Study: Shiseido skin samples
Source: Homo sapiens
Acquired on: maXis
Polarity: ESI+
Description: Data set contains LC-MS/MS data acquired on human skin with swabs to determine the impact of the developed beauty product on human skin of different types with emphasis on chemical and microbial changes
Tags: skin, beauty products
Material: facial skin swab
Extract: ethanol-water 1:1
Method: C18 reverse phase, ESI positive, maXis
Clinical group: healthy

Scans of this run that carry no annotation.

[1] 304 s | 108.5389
100.0328:0.45|97.0275:0.30|89.9635:0.22|88.0228:1.00|81.9558:0.09|81.8699:0.03

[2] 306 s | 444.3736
444.3680:1.00|442.3406:0.06|413.8462:0.09|371.8416:0.09|367.8630:0.06|357.8661:0.07|308.2663:0.08|307.2634:0.12|271.9208:0.19|244.9163:0.11|235.9039:0.08|223.9385:0.08|207.0972:0.07|190.1705:0.06

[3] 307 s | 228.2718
228.2687:1.00|210.1649:0.06|209.9545:0.05|168.9239:0.02

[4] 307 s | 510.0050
507.9930:0.19|507.4966:1.00|498.9916:0.30|498.4926:0.45|420.8080:0.25|329.9231:0.19|278.0600:0.17|238.1612:0.17|233.1384:0.25|209.1623:0.19|192.0326:0.16|177.9460:0.19|175.9891:0.16|117.0916:0.18

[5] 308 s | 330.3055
328.3549:0.47|320.8775:0.62|316.9658:0.53|313.2035:0.43|312.9324:0.54|308.9184:0.39|299.8920:0.56|295.9116:1.00|294.9184:0.55|294.2795:0.74|283.1123:0.48|274.8804:0.52|258.8997:0.46|161.1320:0.46

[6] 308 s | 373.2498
371.2328:0.15|370.9095:0.10|357.2354:0.10|353.8647:0.09|336.8988:0.11|320.3133:0.12|314.2162:0.40|313.2141:1.00|308.3423:0.10|264.8423:0.10|255.2544:0.22|254.2488:0.39|225.0977:0.13|217.0648:0.10

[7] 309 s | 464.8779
447.8490:0.33|446.8574:1.00|444.9070:0.35|436.8344:0.42|432.1607:0.31|428.8433:0.35|427.2452:0.36|420.8135:0.43|410.8377:0.31|392.8287:0.31|368.8806:0.62|292.9674:0.31|254.8754:0.35|197.1001:0.34

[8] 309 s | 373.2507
373.2488:0.23|353.3226:0.09|349.0238:0.07|335.1852:0.12|327.8777:0.11|314.2233:0.25|313.2113:1.00|309.8730:0.09|306.9858:0.07|254.2442:0.21|234.8917:0.07|229.0690:0.07|207.1340:0.07|183.1090:0.07

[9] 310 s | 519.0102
517.2891:0.24|510.0089:0.16|507.4970:1.00|454.9259:0.17|451.5165:0.18|423.2729:0.17|417.8221:0.17|390.8727:0.18|366.3073:0.16|338.2191:0.15|299.9049:0.16|279.1711:0.14|277.1643:0.14|209.0457:0.17

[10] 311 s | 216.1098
216.1092:0.32|208.0109:1.00|200.9425:0.32|195.9515:0.31|190.9812:0.25|183.2120:0.21|183.1770:0.74|180.0156:0.50|171.9939:0.44|162.9195:0.37|162.0015:0.30|153.9923:0.33|109.0987:0.26|84.9581:0.35

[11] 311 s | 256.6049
254.9568:0.14|254.0988:1.00|245.0961:0.34|239.1532:0.10|237.1106:0.10|236.0853:0.45|227.0778:0.19|178.0569:0.17|169.0569:0.14|160.0458:0.11|135.0807:0.41|119.0872:0.19|107.1163:0.09|107.0841:0.16

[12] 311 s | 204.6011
192.9991:0.61|189.9974:0.28|184.1828:0.50|183.1773:0.64|168.9215:0.52|152.9537:0.25|143.9996:1.00|131.9729:0.43|124.1185:0.37|109.1045:0.31|95.0867:0.37

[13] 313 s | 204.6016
190.0003:0.39|187.0912:0.41|183.1732:0.76|178.9901:0.43|176.0239:0.26|173.9350:0.17|162.0103:0.56|158.0112:0.58|128.9953:0.48|128.0054:0.34|126.9878:0.27|110.9719:0.23|95.0855:1.00|88.0769:0.35

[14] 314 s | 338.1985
338.1980:1.00|320.8928:0.20|308.9049:0.27|307.9006:0.35|300.8904:0.15|293.9311:0.20|292.9169:0.22|291.8958:0.17|290.8996:0.22|275.1478:0.17|253.1323:0.24|246.0684:0.32|239.1527:0.27|238.8768:0.19

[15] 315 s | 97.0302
88.0234:1.00|86.0077:0.47

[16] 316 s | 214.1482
214.1459:1.00|210.9725:0.24|207.1441:0.24|207.0184:0.18|205.1416:0.28|199.1446:0.23|186.0058:0.11|173.1312:0.18

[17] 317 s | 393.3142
374.2203:0.82|369.8741:1.00|361.9973:0.97|350.1832:0.73|344.1688:0.78|338.2111:0.73|337.8726:0.59|336.3513:0.59|332.2280:0.73|318.2394:0.81|308.8910:0.71|264.1244:0.62|241.0370:0.65|234.1541:0.73

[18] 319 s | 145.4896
142.9790:0.38|134.9768:0.80|133.9805:1.00|128.0181:0.08|125.0252:0.06|124.9747:0.92|115.9736:0.74|107.9774:0.29

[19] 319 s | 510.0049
508.0047:0.36|507.4928:0.58|498.4958:1.00|411.8949:0.19|407.9329:0.20|398.8504:0.16|285.1705:0.15|261.1422:0.16|229.0736:0.17|209.1250:0.16|161.1184:0.21|147.1003:0.29|141.1310:0.16|117.0952:0.21

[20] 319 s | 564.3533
564.3549:1.00|562.3505:0.13|561.3514:0.19|548.7910:0.11|529.7783:0.10|506.3870:0.18|489.4527:0.11|437.8211:0.12|407.2310:0.11|395.4803:0.11|363.8439:0.10|343.8342:0.11|124.1255:0.11|103.0755:0.14

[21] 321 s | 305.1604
294.8159:0.95|292.1365:0.84|288.9179:0.74|264.8711:0.78|264.7749:0.26|247.0756:0.14|244.0566:0.57|231.0897:1.00|220.1529:0.78|177.1287:0.84|165.1308:0.69|128.0702:0.51

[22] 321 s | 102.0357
84.9807:0.48|84.9597:0.84|79.0174:1.00

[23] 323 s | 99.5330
97.0296:1.00|96.8641:0.02|91.1094:0.03|88.0248:0.83|79.0189:0.43

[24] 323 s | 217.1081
217.1056:1.00|215.0228:0.02|198.9573:0.07|197.2198:0.02|178.9992:0.06|174.9724:0.10|140.0124:0.06|106.0377:0.04|105.0347:0.11

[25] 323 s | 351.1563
351.1516:1.00|349.1855:0.25|333.1400:0.16|330.3806:0.07|326.1246:0.09|325.0609:0.07|324.9537:0.06|315.1286:0.10|315.0012:0.06|311.1314:0.10|291.1856:0.06|274.8858:0.08|268.7849:0.07|265.0264:0.09

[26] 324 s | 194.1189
194.1210:0.72|188.9794:0.30|176.9812:1.00|174.9706:0.49|165.1150:0.36|158.9726:0.40|158.8486:0.07|156.9632:0.27|140.9636:0.33|105.0291:0.05

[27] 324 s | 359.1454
359.1409:0.83|343.1309:0.13|342.1311:0.20|341.1304:1.00|324.1234:0.04|323.1191:0.18|305.1080:0.15|281.9337:0.04|210.9605:0.05|208.9625:0.09|190.9545:0.42|172.9418:0.25|154.9350:0.10|136.9213:0.06

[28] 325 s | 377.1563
360.1389:0.11|359.1404:0.92|358.8917:0.05|343.1354:0.08|342.1380:0.27|341.1276:1.00|338.8729:0.06|323.1191:0.18|305.1102:0.14|299.9091:0.06|212.9180:0.06|190.9571:0.08|154.9308:0.06|136.9196:0.06

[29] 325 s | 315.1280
313.3230:0.32|295.1562:0.05|292.9168:0.06|285.0155:0.05|274.9077:0.04|272.1485:0.04|268.2669:0.35|223.1087:0.05|216.0620:0.04|150.0644:0.17|149.0598:1.00|105.0341:0.18|81.0785:0.04|81.0703:0.04

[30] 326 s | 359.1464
344.8712:0.04|342.1312:0.06|341.1294:1.00|323.1134:0.14|305.1057:0.10|271.9215:0.04|249.1282:0.04|225.1530:0.06|208.9636:0.18|192.9545:0.06|191.9587:0.04|190.9544:0.37|172.9435:0.18|154.9329:0.08

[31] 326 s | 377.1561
377.1559:0.57|360.1522:0.12|359.3376:0.05|359.1397:0.79|342.1305:0.09|341.1301:1.00|323.1219:0.18|309.8665:0.06|256.8613:0.06|192.9490:0.07|190.9534:0.07|172.9388:0.08|141.0866:0.05|136.9194:0.08

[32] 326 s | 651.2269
649.3840:0.32|624.9817:0.23|557.2466:0.20|534.8879:0.23|533.2422:0.19|500.2972:0.19|498.3709:0.28|481.8546:0.19|479.0860:0.22|349.8934:0.31|346.8995:0.20|337.1026:1.00|328.9071:0.25|311.1292:0.20

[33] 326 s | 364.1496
360.1546:0.15|359.3258:0.13|359.1410:1.00|342.1303:0.19|341.1347:0.40|230.9168:0.12|221.9997:0.13|220.9141:0.12|208.9600:0.23|190.9572:0.16|172.9446:0.22|167.1166:0.13|154.9307:0.22|136.9191:0.15

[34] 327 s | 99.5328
97.0302:1.00|91.0335:0.15|88.0250:0.83|79.0187:0.19

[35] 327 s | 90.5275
88.0239:1.00|86.0372:0.05|79.0173:0.37

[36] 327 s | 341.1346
341.1300:1.00|323.1351:0.13|321.1400:0.08|295.2178:0.08|294.8645:0.08|267.8466:0.08|267.3360:0.08|232.8545:0.08|208.9718:0.17|190.9565:0.63|172.9417:0.08|136.9207:0.21|119.0852:0.07|77.0080:0.07

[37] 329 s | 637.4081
635.3865:0.68|634.9293:0.81|634.8995:0.68|552.9628:0.67|535.0423:0.74|527.9623:0.69|407.7709:0.78|405.1229:0.72|373.2365:0.80|348.1843:0.75|264.1181:0.69|226.1265:0.79|205.1648:0.73|103.0756:1.00

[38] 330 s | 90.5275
88.0239:1.00|79.0166:0.43

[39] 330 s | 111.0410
99.0175:1.00|97.0302:0.84|91.0281:0.89|88.0228:0.96|79.0185:0.96

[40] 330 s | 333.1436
333.1432:1.00|331.2025:0.54|317.1584:0.53|302.9035:0.54|296.9305:0.52|291.3386:0.50|283.8954:0.93|263.0788:0.86|259.0661:0.70|224.8898:0.62|205.9198:0.57|183.1687:0.48|168.0706:0.54|165.0843:0.53

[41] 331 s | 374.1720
369.1601:0.59|354.0084:0.31|353.1879:0.31|352.1633:0.47|351.1498:0.80|337.1270:0.28|305.2065:0.25|299.8983:0.27|269.2649:0.40|269.1801:0.35|255.2343:1.00|218.0895:0.33|215.1364:0.31|98.0208:0.25

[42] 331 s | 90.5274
88.5254:0.03|88.0232:1.00|79.5183:0.16|79.4036:0.05|79.0195:0.13

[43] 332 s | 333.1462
333.1500:0.83|331.2193:0.33|309.9103:0.43|294.9185:0.32|290.1469:0.36|287.1906:1.00|280.9659:0.39|254.8800:0.33|249.1508:0.33|213.0498:0.42|135.1180:0.30|133.9735:0.35|102.0599:0.38|95.0831:0.30

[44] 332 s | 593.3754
593.3678:1.00|546.8033:0.40|506.3909:0.56|504.9565:0.47|492.7832:0.38|449.3544:0.45|447.2464:0.40|421.8554:0.42|404.6588:0.44|389.9221:0.40|333.1377:0.47|179.1232:0.38|157.0985:0.38|85.0657:0.41

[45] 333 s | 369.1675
352.1519:0.10|351.3431:0.06|351.1529:1.00|333.1383:0.32|321.1233:0.07|315.1294:0.09|311.0144:0.06|287.1857:0.08|269.1753:0.16|268.2644:0.21|251.1666:0.11|233.0745:0.05|125.1368:0.06|96.0877:0.07

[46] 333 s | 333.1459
331.1967:0.76|331.1817:0.60|317.1492:0.59|308.8995:0.81|305.2101:0.49|301.9088:0.94|287.1836:1.00|285.1732:0.62|278.9025:0.51|273.8828:0.48|269.1774:0.87|192.1832:0.51|163.0457:0.55|83.0839:0.66

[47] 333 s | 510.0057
507.5004:1.00|502.7300:0.22|499.0566:0.23|490.1270:0.30|489.4164:0.21|452.1715:0.28|403.1050:0.23|357.8185:0.23|350.8737:0.30|267.1607:0.21|263.1582:0.28|250.1132:0.23|248.9426:0.27|213.1189:0.21

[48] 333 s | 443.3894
433.1959:0.40|430.9760:0.48|428.8491:0.44|419.3465:0.41|418.2501:0.48|411.3577:1.00|377.1931:0.44|374.8238:0.40|299.9050:0.57|282.8593:0.44|271.9222:0.75|223.0607:0.44|167.0388:0.44|103.0752:0.42

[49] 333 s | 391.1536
389.2567:0.59|373.1330:0.28|369.3766:0.23|369.1584:0.34|352.1544:0.35|351.1519:1.00|347.0160:0.23|333.1327:0.59|292.8322:0.27|275.8677:0.25|241.1417:0.25|226.8950:0.23|218.0877:0.27|111.1230:0.23

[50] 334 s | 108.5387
96.0087:0.17|90.8660:0.29|89.9612:0.72|88.0233:0.50|79.0192:1.00|77.9995:0.62

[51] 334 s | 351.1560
349.1814:0.31|334.1400:0.09|333.1401:1.00|315.1295:0.27|314.3856:0.08|305.1982:0.27|288.1968:0.08|287.1922:0.40|270.1789:0.09|269.1780:0.53|259.1598:0.15|251.1684:0.23|241.1629:0.11|140.0382:0.28

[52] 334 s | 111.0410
109.5379:0.13|99.5313:1.00|98.5124:0.39|97.0651:0.03|88.0238:0.14|81.5186:0.19|79.0193:0.31

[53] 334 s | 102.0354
99.5298:0.59|97.0271:0.38|90.6308:0.08|90.5296:0.62|88.0232:0.24|85.7294:0.03|84.9600:1.00|82.1577:0.08|81.8484:0.08|81.5228:0.10

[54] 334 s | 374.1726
372.3143:0.12|372.2154:0.10|369.1628:0.36|355.8796:0.06|352.1532:0.10|351.1483:1.00|334.1421:0.07|333.1392:0.12|315.1272:0.08|305.1958:0.08|287.1841:0.07|269.1874:0.09|255.2298:0.07|193.1328:0.07

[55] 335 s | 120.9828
120.9829:0.06|102.9723:1.00|84.9814:0.11|84.9582:0.72|79.0213:0.13

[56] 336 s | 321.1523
310.9072:0.63|297.1008:0.46|292.9120:0.52|285.1844:0.53|262.1006:0.49|260.8547:0.75|255.1219:0.55|232.9329:0.57|220.1251:0.50|214.9217:1.00|213.9201:0.62|207.0571:0.50|202.9533:0.50|83.0871:0.52

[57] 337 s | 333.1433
333.1463:1.00|331.2209:0.26|331.1825:0.36|315.1359:0.64|300.1681:0.28|276.9163:0.58|269.1815:0.25|254.8870:0.25|249.0653:0.26|241.9433:0.32|238.8848:0.25|185.0320:0.26|129.0262:0.26|95.0884:0.29

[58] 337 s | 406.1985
404.2837:0.15|389.2091:0.26|388.1830:1.00|384.2036:0.20|375.2293:0.19|370.8595:0.21|368.8756:0.17|368.6980:0.14|362.1733:0.17|344.8267:0.15|332.8665:0.17|310.9088:0.18|207.0996:0.20|189.1213:0.17

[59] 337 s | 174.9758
174.9740:1.00|172.9682:0.21|163.9612:0.23|156.9643:0.17|148.0658:0.16|84.0448:0.23

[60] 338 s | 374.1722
372.2221:0.47|369.1655:0.32|358.8287:0.13|352.1594:0.17|351.1518:1.00|334.1395:0.16|333.1418:0.67|322.8810:0.18|315.1372:0.17|254.9114:0.15|254.8742:0.13|238.9603:0.11|162.0207:0.21|147.0514:0.15

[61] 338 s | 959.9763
959.9670:1.00|913.3817:0.12|897.2614:0.18|839.9796:0.14|836.1683:0.11|779.1815:0.15|754.1260:0.12|702.3488:0.21|697.4714:0.15|691.5321:0.13|666.0397:0.18|448.3221:0.13|354.8509:0.14|332.1321:0.16

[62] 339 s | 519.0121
517.3070:0.20|517.2888:0.20|516.5280:0.17|512.4798:0.19|511.0230:0.25|508.0120:0.19|507.4941:1.00|504.8024:0.20|502.2618:0.21|498.4897:0.22|451.4965:0.32|447.8465:0.18|435.8405:0.16|256.9679:0.17

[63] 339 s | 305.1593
305.1578:1.00|303.1574:0.05|267.8923:0.10|259.9327:0.06|226.1825:0.07|212.2351:0.13

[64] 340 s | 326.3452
326.3411:1.00|311.1852:0.12|310.8664:0.07|309.9045:0.10|308.9086:0.35|290.8755:0.07|279.1049:0.10|274.1698:0.08|270.9039:0.07|254.8707:0.08|235.0905:0.07|226.0415:0.10|223.9288:0.10|192.0874:0.13

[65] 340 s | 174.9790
174.9753:1.00|170.9638:0.13|169.9505:0.11|156.9782:0.16|130.0389:0.13

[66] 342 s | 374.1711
371.1629:0.13|370.1602:0.16|369.1560:0.35|353.1453:0.25|352.1508:0.18|351.1527:1.00|336.8941:0.13|333.1373:0.33|315.1314:0.26|313.1712:0.17|298.9145:0.15|205.0896:0.15|163.1448:0.17|109.1011:0.13

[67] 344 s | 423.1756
423.1717:0.89|407.1592:0.08|406.1664:0.08|405.1605:1.00|404.8622:0.05|403.3055:0.06|387.1579:0.10|383.9942:0.05|369.1418:0.23|351.1361:0.08|320.2905:0.20|311.8270:0.06|243.0888:0.06|217.0102:0.07

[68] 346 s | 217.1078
217.1045:1.00|215.0878:0.06|204.9477:0.11|199.1674:0.06|197.9551:0.11|156.0680:0.09|84.9583:0.05

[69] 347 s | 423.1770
423.1715:0.76|407.1824:0.03|407.1563:0.05|406.1633:0.17|405.1602:1.00|390.2020:0.03|387.1524:0.14|370.1403:0.04|369.1385:0.09|352.1437:0.03|351.1299:0.07|320.2933:0.05|277.0068:0.05|222.9734:0.04

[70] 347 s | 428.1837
428.1783:0.55|425.1713:0.11|424.1722:0.35|423.1707:1.00|408.1736:0.10|406.1598:0.25|405.1663:0.63|387.1530:0.22|369.1442:0.14|360.0102:0.09|351.1192:0.10|343.8074:0.10|295.0157:0.18|277.0019:0.19

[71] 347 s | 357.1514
357.1485:1.00|355.1505:0.10|338.8686:0.09|323.2379:0.09|310.9120:0.08|308.9087:0.08|280.9276:0.10|275.8492:0.11|272.8844:0.12|271.9238:0.12|263.0887:0.08|262.9213:0.16|217.8906:0.10|133.9773:0.09

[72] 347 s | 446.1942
446.1911:0.77|429.1895:0.22|428.1798:0.62|425.1681:0.18|424.1764:0.23|423.1745:1.00|405.1593:0.56|387.1458:0.22|370.1399:0.21|369.1442:0.54|282.8887:0.20|280.9288:0.18|258.9896:0.19|220.1238:0.18

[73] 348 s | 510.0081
507.9919:0.50|507.4999:1.00|498.4955:0.96|493.3502:0.51|492.1458:0.47|485.1383:0.92|481.7957:0.48|480.2694:0.51|479.8024:0.46|459.9525:0.58|411.8558:0.48|387.8548:0.47|247.9283:0.45|175.1355:0.45

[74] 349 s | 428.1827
428.1775:0.88|424.1745:0.30|423.1740:0.69|420.3446:0.15|416.9937:0.15|411.1782:0.14|409.1633:0.19|405.1626:1.00|385.1540:0.17|354.8680:0.21|351.1301:0.21|330.3845:0.15|297.1944:0.14|277.0000:0.14

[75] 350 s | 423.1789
421.3397:1.00|406.1614:0.15|405.3461:0.05|405.1625:0.87|388.1573:0.05|387.1472:0.21|370.1409:0.11|369.1420:0.17|364.3437:0.15|363.3359:0.21|359.2118:0.05|352.1394:0.09|351.1277:0.08|318.2779:0.17

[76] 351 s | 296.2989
292.1121:0.98|279.2295:0.68|278.9012:0.34|266.9548:0.60|266.8977:1.00|254.2812:0.54|237.1128:0.32|222.1165:0.48|215.1403:0.28|184.9487:0.39|95.0866:0.61

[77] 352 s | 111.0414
99.0138:0.41|97.0278:0.39|88.0259:1.00|74.9802:0.43

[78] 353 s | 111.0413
99.5336:0.51|90.5249:1.00|89.5085:0.69

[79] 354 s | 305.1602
305.1610:1.00|286.1690:0.07|224.8848:0.03|224.0856:0.06|222.1165:0.06|211.0725:0.04|193.9755:0.06

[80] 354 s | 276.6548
269.9208:0.28|251.0826:0.37|233.9139:0.45|228.9761:0.35|221.9244:0.31|212.9172:1.00|208.9598:0.31|197.9164:0.40|194.9143:0.31|192.9569:0.30|191.0301:0.36|184.0790:0.43|181.1242:0.39|109.9869:0.45

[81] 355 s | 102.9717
102.9714:0.51|100.0369:0.39|97.0284:0.31|90.0187:0.30|88.0255:0.44|84.9595:1.00|79.0183:0.55

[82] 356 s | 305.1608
303.1700:0.69|263.1044:1.00|256.0285:0.67|249.8992:0.92|247.0816:0.63|231.8459:0.11|218.2542:0.19|187.1167:0.56|91.0454:0.36|90.9772:0.51

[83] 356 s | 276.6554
269.9202:0.09|267.9472:0.26|266.9541:1.00|234.9486:0.45|231.9221:0.35|231.0575:0.43|230.9258:0.33|228.1810:0.29|213.8779:0.09|194.9047:0.32|180.9592:0.84|139.1107:0.65|99.0784:0.59|97.0641:0.42

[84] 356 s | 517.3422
517.3397:1.00|515.4527:0.08|510.5263:0.12|507.9982:0.08|507.4814:0.09|498.6530:0.11|498.4965:0.20|479.7888:0.12|376.3364:0.08|375.8040:0.10|345.0547:0.08|316.8525:0.09|219.0609:0.13|106.0851:0.08

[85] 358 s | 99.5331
97.0281:0.74|91.0079:0.13|88.0239:1.00|79.0184:0.25

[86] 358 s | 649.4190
649.4150:1.00|647.3417:0.05|620.7625:0.05|597.2675:0.04|579.8102:0.04|564.7600:0.05|520.7573:0.04|506.9610:0.05|430.8310:0.04|392.1344:0.04|372.8585:0.05|360.3718:0.04|318.8751:0.06|233.0733:0.04

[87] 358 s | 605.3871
605.3862:1.00|603.3820:0.07|594.6003:0.08|591.0771:0.08|515.3677:0.07|475.8657:0.07|416.2687:0.07|405.2130:0.08|347.8062:0.08|343.2352:0.07|342.8566:0.07|335.1959:0.06|301.9132:0.07|165.0678:0.08

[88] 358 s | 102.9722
97.0278:0.79|88.0202:0.16|84.9833:0.13|84.9611:1.00|79.0189:0.30

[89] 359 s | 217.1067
201.0914:0.43|200.9454:0.75|192.1722:0.26|175.0963:0.90|174.9799:1.00|135.9639:0.17

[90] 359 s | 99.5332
97.0296:0.58|96.0108:0.10|91.9458:0.03|88.0252:0.50|88.0051:0.12|79.0180:1.00

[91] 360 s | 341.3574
341.3523:1.00|339.1197:0.08|325.8118:0.09|321.8973:0.16|311.8947:0.12|308.9036:0.12|298.3119:0.09|297.2992:0.20|296.2966:0.98|276.8511:0.09|259.9013:0.08|231.1210:0.10|191.0745:0.14|161.0248:0.10
